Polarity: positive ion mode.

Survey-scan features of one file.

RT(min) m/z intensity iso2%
14.42 528.442 1.1e1 -
14.42 108.914 6.1e0 -
14.42 113.023 6.1e0 -
14.42 100.447 5.1e0 -
14.44 139.995 2.0e1 -
14.44 149.942 1.8e1 -
14.44 484.429 1.2e1 -
14.44 465.401 1.1e1 -
14.44 284.931 1.1e1 -
14.45 283.279 1.5e1 -
14.45 672.561 1.1e1 -
14.45 158.968 6.7e0 -
14.49 570.491 3.0e1 -
14.49 702.589 2.8e1 -
14.49 422.397 7.1e0 -
14.49 454.394 4.1e0 -
14.50 139.999 1.7e1 -
14.50 112.521 6.1e0 -
14.52 391.311 1.8e1 -
14.52 367.208 1.7e1 -
14.52 114.967 8.1e0 -
14.52 928.292 3.0e0 -
14.54 281.067 1.2e1 -
14.54 183.978 8.1e0 -
14.54 102.133 7.1e0 -
14.56 614.518 3.3e1 -
14.56 659.539 1.8e1 -
14.56 241.897 1.0e1 -
14.56 143.003 9.8e0 -
14.56 119.967 7.1e0 -
14.57 297.102 1.1e1 -
14.57 338.370 1.1e1 -
14.61 147.948 1.8e1 -
14.61 135.982 1.0e1 -
14.62 746.616 1.2e1 -
14.62 465.410 7.1e0 -
14.64 540.475 8.5e0 -
14.64 223.076 6.1e0 -
14.64 185.940 5.1e0 -
14.66 128.043 9.1e0 -
14.66 571.486 8.1e0 -
14.67 141.001 2.9e1 -
14.67 257.283 1.9e1 -
14.67 100.962 1.0e1 -
14.67 172.995 7.9e0 -
14.67 672.573 7.1e0 -
14.67 179.077 4.2e0 -
14.69 338.363 1.5e1 -
14.69 158.967 9.1e0 -
14.71 391.309 2.2e1 -
14.71 117.971 2.0e1 -
14.71 527.462 1.0e1 -
14.71 483.424 7.1e0 -
14.71 133.937 5.1e0 -
14.73 452.425 1.2e1 -
14.73 637.350 1.1e1 -
14.73 102.510 7.1e0 -
14.74 141.967 1.0e1 -
14.76 297.099 1.5e1 -
14.76 716.237 5.1e0 -
14.76 100.086 4.6e0 -
14.78 286.923 6.1e0 -
14.78 135.939 5.1e0 -
14.78 157.001 4.1e0 -
14.79 615.510 9.9e0 -
14.81 187.933 9.1e0 -
14.81 128.037 8.1e0 -
14.83 283.283 1.2e1 -
14.83 102.134 7.1e0 -
14.83 379.323 5.1e0 -
14.84 102.098 1.5e1 -
14.86 658.541 2.1e1 -
14.88 928.305 7.1e0 -
14.88 315.278 6.1e0 -
14.90 659.560 1.0e1 -
14.90 380.367 6.1e0 -
14.91 449.386 1.0e1 -
14.93 371.329 6.1e0 -
14.93 102.016 6.1e0 -
14.93 267.275 4.1e0 -
14.95 427.405 2.8e1 -
14.95 135.978 1.2e1 -
14.95 100.968 1.1e1 -
14.95 170.110 8.1e0 -
14.95 597.499 5.1e0 -
14.96 153.139 1.3e1 -
14.96 141.996 9.1e0 -
14.98 147.943 1.9e1 -
14.98 102.515 8.1e0 -
14.98 185.937 7.1e0 -
14.98 335.293 7.1e0 -
14.98 297.267 6.1e0 -
14.98 424.390 5.1e0 -
15.00 133.940 5.2e0 -
15.01 245.894 2.6e1 -
15.01 149.943 2.3e1 -
15.01 108.916 1.2e1 -
15.03 141.970 2.3e1 -
15.03 658.553 1.9e1 -
15.03 137.971 8.1e0 -
15.03 672.548 6.1e0 -
15.05 614.520 2.8e1 -
15.05 141.003 2.5e1 -
15.05 223.999 2.2e1 -
15.05 112.527 1.1e1 -
15.05 106.524 4.1e0 -
15.07 100.963 1.6e1 -
15.07 183.970 1.2e1 -
15.07 352.333 1.0e1 -
15.07 133.945 4.5e0 -
15.07 100.331 3.0e0 -
15.08 391.311 2.6e1 -
15.08 101.972 2.5e1 -
15.08 528.435 1.5e1 -
15.08 124.972 8.1e0 -
15.08 642.546 5.3e0 -
15.10 570.484 2.3e1 -
15.10 746.602 1.1e1 -
15.10 108.524 1.0e1 -
15.10 128.042 8.1e0 -
15.10 540.470 7.4e0 -
15.10 304.911 7.1e0 -
15.10 187.137 4.1e0 -
15.12 141.991 1.6e1 -
15.12 186.991 1.3e1 -
15.12 615.506 8.1e0 -
15.12 439.402 6.1e0 -
15.13 186.997 2.1e1 -
15.13 102.096 1.9e1 -
15.13 102.512 1.1e1 -
15.13 286.933 6.1e0 -
15.13 644.543 5.1e0 -
15.15 102.011 5.1e0 -
15.17 101.016 3.3e1 -
15.17 113.972 3.2e1 -
15.17 297.102 1.3e1 -
15.17 187.937 1.0e1 -
15.18 927.288 1.8e1 -
15.18 702.581 1.8e1 -
15.18 512.446 8.1e0 -
15.18 556.478 6.3e0 -
15.20 145.963 3.3e1 -
15.20 440.383 1.2e1 -
15.20 761.620 7.1e0 -
15.20 154.977 5.1e0 -
15.22 170.106 1.8e1 -
15.22 246.896 1.1e1 -
15.22 174.985 9.1e0 -
15.24 139.997 2.7e1 -
15.24 628.544 1.2e1 -
15.24 171.158 8.1e0 -
15.24 339.366 7.1e0 -
15.25 149.034 1.5e1 -
15.25 484.412 1.2e1 -
15.25 270.299 1.1e1 -
15.25 791.250 7.1e0 -
15.27 142.997 1.7e1 -
15.27 438.409 1.2e1 -
15.29 113.022 1.2e1 -
15.29 247.892 7.1e0 -
15.29 112.523 6.1e0 -
15.29 186.004 5.1e0 -
15.29 356.848 5.1e0 -
15.30 133.981 2.3e1 -
15.30 284.929 1.5e1 -
15.30 181.942 4.1e0 -
15.32 109.520 6.9e0 -
15.32 124.969 6.5e0 -
15.32 452.413 6.1e0 -
15.32 135.936 3.0e0 -
15.34 570.494 2.9e1 -
15.34 119.967 1.2e1 -
15.35 338.365 2.9e1 -
15.35 135.981 1.9e1 -
15.35 172.998 1.3e1 -
15.35 284.310 8.1e0 -
15.35 180.980 7.1e0 -
15.37 145.966 3.3e1 -
15.37 338.361 3.2e1 -
15.37 170.111 1.4e1 -
15.37 108.526 1.1e1 -
15.37 295.906 5.1e0 -
15.39 141.005 2.8e1 -
15.39 519.182 1.3e1 -
15.39 236.958 5.1e0 -
15.41 144.992 1.6e1 -
15.42 147.943 3.0e1 -
15.42 427.397 1.8e1 -
15.42 136.030 1.2e1 -
15.42 703.592 9.2e0 -
15.44 145.962 2.8e1 -
15.44 158.976 1.1e1 -
15.46 282.297 2.0e1 -
15.46 111.526 1.9e1 -
15.46 527.471 9.1e0 -
15.46 236.181 9.1e0 -
15.46 401.326 5.4e0 -
15.47 616.507 6.1e0 -
15.47 114.972 5.4e0 -
15.49 140.985 2.2e1 -
15.49 244.896 1.2e1 -
15.49 102.512 9.1e0 -
15.49 747.580 7.1e0 -
15.51 103.967 1.3e1 -
15.51 157.001 9.8e0 -
15.51 421.370 7.1e0 -
15.51 128.034 4.1e0 -
15.54 366.344 8.1e0 -
15.54 758.262 4.6e0 -
15.56 106.914 1.5e1 -
15.56 284.924 1.4e1 -
15.56 111.528 1.2e1 -
15.56 108.917 1.1e1 -
15.58 715.245 2.2e1 -
15.58 927.282 2.2e1 -
15.58 171.158 1.6e1 -
15.58 730.589 7.1e0 -
15.58 598.518 4.5e0 -
15.59 149.943 3.1e1 -
15.59 145.966 2.5e1 -
15.59 396.365 8.1e0 -
15.59 124.092 7.1e0 -
15.59 352.345 4.1e0 -
15.59 158.970 4.1e0 -
15.61 245.896 3.4e1 -
15.61 570.484 2.9e1 -
15.61 282.233 1.1e1 -
15.63 139.995 1.8e1 -
15.63 703.590 9.1e0 -
15.64 391.303 2.9e1 -
15.64 927.309 2.2e1 -
15.64 228.213 1.4e1 -
15.64 610.217 1.3e1 -
15.64 1003.295 5.1e0 -
15.66 427.404 2.4e1 -
15.66 715.234 1.9e1 -
15.66 452.411 1.7e1 -
15.66 170.106 1.6e1 -
15.66 108.913 9.1e0 -
15.68 485.433 2.1e1 -
15.68 482.440 1.9e1 -
15.68 241.899 1.0e1 -
15.68 313.921 7.1e0 -
15.69 143.000 8.1e0 -
15.71 570.496 2.5e1 -
15.71 526.467 2.3e1 -
15.71 482.859 1.0e1 -
15.71 137.973 6.1e0 -
15.73 245.892 2.2e1 -
15.73 101.974 1.8e1 -
15.73 144.988 1.5e1 -
15.73 542.452 1.0e1 -
15.73 556.476 6.1e0 -
15.75 760.278 7.1e0 -
15.75 105.962 6.1e0 -
15.76 406.355 3.0e1 -
15.78 141.968 2.5e1 -
15.78 527.462 1.4e1 -
15.78 142.106 7.1e0 -
15.78 394.368 7.1e0 -
15.80 171.160 1.7e1 -
15.80 616.500 5.1e0 -
15.81 615.516 1.2e1 -
15.81 379.318 7.1e0 -
15.83 702.566 1.7e1 -
15.83 112.022 1.6e1 -
15.83 364.352 7.1e0 -
15.83 663.511 5.1e0 -
15.85 139.999 1.4e1 -
15.85 149.031 1.3e1 -
15.85 610.222 1.1e1 -
15.86 536.195 2.6e1 -
15.86 407.949 2.5e1 -
15.86 138.987 2.4e1 -
15.86 270.294 1.1e1 -
15.86 142.996 8.1e0 -
15.86 174.996 6.7e0 -
15.88 614.524 2.3e1 -
15.88 145.966 1.7e1 -
15.88 377.354 7.3e0 -
15.90 391.309 2.5e1 -
15.90 108.912 1.4e1 -
15.90 242.293 4.1e0 -
15.92 246.891 6.1e0 -
15.92 171.112 4.1e0 -
15.93 117.969 2.4e1 -
15.93 182.971 1.9e1 -
15.93 224.004 1.0e1 -
15.93 135.980 9.1e0 -
15.93 124.097 5.1e0 -
15.95 536.205 2.8e1 -
15.95 141.002 1.8e1 -
15.95 658.547 1.6e1 -
15.95 102.134 1.0e1 -
15.95 244.896 1.0e1 -
15.97 526.454 2.7e1 -
15.97 482.434 2.2e1 -
15.97 610.232 1.5e1 -
15.97 172.998 1.1e1 -
15.97 101.973 1.1e1 -
15.97 611.213 1.0e1 -
15.97 272.291 6.1e0 -
15.97 685.240 6.0e0 -
15.98 245.893 1.8e1 -
15.98 427.395 1.4e1 -
15.98 335.303 1.0e1 -
15.98 410.952 1.0e1 -
15.98 407.353 4.1e0 -
16.00 146.994 5.1e0 -
16.02 498.424 7.5e0 -
16.05 106.913 1.4e1 -
16.07 384.372 3.0e1 -
16.07 391.311 2.1e1 -
16.07 366.347 7.4e0 -
16.09 103.964 1.2e1 -
16.09 124.092 1.0e1 -
16.09 100.085 6.5e0 -
16.09 223.999 5.1e0 -
16.09 117.072 3.0e0 -
16.10 536.204 2.4e1 -
16.10 170.108 1.9e1 -
16.10 400.325 5.6e0 -
16.10 684.261 5.1e0 -
16.12 101.013 8.1e0 -
16.12 272.300 7.1e0 -
16.12 105.964 6.8e0 -
16.12 113.114 4.1e0 -
16.12 343.838 3.0e0 -
16.12 131.049 2.0e0 -
16.14 217.116 7.1e0 -
16.14 426.424 5.1e0 -
16.15 600.523 3.0e0 -
16.17 452.412 8.1e0 -
16.17 143.000 5.1e0 -
16.19 256.275 1.0e1 -
16.19 715.226 7.1e0 -
16.19 702.576 6.1e0 -
16.20 171.158 1.8e1 -
16.20 145.962 1.3e1 -
16.20 686.224 7.1e0 -
16.20 229.213 4.1e0 -
16.20 114.103 3.0e0 -
16.22 440.381 1.6e1 -
16.22 571.513 5.1e0 -
16.22 310.332 4.1e0 -
16.22 504.421 4.1e0 -
16.22 343.255 2.0e0 -
16.24 243.901 2.6e1 -
16.24 108.911 1.4e1 -
16.24 182.972 1.2e1 -
16.24 144.990 1.2e1 -
16.24 106.917 1.1e1 -
16.24 146.990 1.1e1 -
16.24 116.113 2.0e0 -
16.26 102.098 2.6e1 -
16.26 102.131 1.1e1 -
16.26 199.191 8.5e0 -
16.26 688.241 5.1e0 -
16.27 715.218 3.0e0 -
16.27 513.440 2.0e0 -
16.29 526.461 1.5e1 -
16.29 610.220 8.1e0 -
16.29 424.381 5.1e0 -
16.29 297.264 4.1e0 -
16.29 108.520 3.0e0 -
16.31 136.030 1.1e1 -
16.31 528.456 8.1e0 -
16.32 684.241 7.1e0 -
16.34 628.237 2.1e1 -
16.34 339.370 1.3e1 -
16.34 149.035 1.0e1 -
16.34 145.968 1.0e1 -
16.34 371.126 6.1e0 -
16.34 352.347 6.1e0 -
16.34 408.961 4.1e0 -
16.36 170.110 1.6e1 -
16.36 245.898 1.4e1 -
16.36 484.421 1.3e1 -
16.36 106.911 1.0e1 -
16.39 144.993 1.5e1 -
16.39 205.096 4.7e0 -
16.41 223.992 3.0e0 -
16.43 100.513 1.7e1 -
16.43 396.347 6.1e0 -
16.43 282.234 4.1e0 -
16.43 183.977 4.1e0 -
16.44 102.134 1.8e1 -
16.44 108.914 1.7e1 -
16.44 141.005 1.1e1 -
16.44 101.515 8.8e0 -
16.44 101.015 6.1e0 -
16.44 100.083 5.6e0 -
16.46 139.999 8.1e0 -
16.46 115.967 7.1e0 -
16.46 105.963 7.1e0 -
16.46 149.028 6.1e0 -
16.46 112.025 5.1e0 -
16.46 111.104 2.0e0 -
16.48 251.212 3.0e0 -
16.49 526.468 8.1e0 -
